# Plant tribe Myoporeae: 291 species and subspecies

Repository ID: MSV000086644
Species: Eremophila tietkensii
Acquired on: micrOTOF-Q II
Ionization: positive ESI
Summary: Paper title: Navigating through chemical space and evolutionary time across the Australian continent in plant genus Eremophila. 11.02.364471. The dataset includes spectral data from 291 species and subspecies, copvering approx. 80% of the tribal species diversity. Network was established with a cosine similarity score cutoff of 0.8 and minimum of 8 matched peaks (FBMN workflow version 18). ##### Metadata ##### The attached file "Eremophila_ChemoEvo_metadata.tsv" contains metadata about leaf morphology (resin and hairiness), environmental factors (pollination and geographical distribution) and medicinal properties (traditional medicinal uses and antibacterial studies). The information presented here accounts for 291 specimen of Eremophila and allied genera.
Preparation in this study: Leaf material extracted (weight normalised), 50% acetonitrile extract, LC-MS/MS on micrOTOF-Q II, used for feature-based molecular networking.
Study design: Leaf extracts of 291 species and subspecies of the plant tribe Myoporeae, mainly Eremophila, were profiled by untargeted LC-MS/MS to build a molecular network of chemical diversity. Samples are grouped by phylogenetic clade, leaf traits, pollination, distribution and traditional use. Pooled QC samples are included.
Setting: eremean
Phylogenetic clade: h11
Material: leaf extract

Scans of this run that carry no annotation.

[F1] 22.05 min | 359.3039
67.055: 15%
71.086: 100%
81.069: 48%
83.086: 37%
85.100: 78%
95.085: 83%
96.087: 13%
97.101: 35%
99.115: 15%
109.100: 27%
111.116: 19%
123.115: 30%
267.263: 32%
341.313: 14%

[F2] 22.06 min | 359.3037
67.054: 24%
69.070: 15%
71.085: 100%
81.070: 28%
83.086: 30%
85.101: 65%
95.085: 75%
97.101: 29%
99.118: 12%
109.099: 42%
111.116: 20%
123.115: 27%
267.268: 16%
341.304: 16%

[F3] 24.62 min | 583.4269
287.120: 5%
583.427: 100%

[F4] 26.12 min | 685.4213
684.446: 5%
685.426: 100%
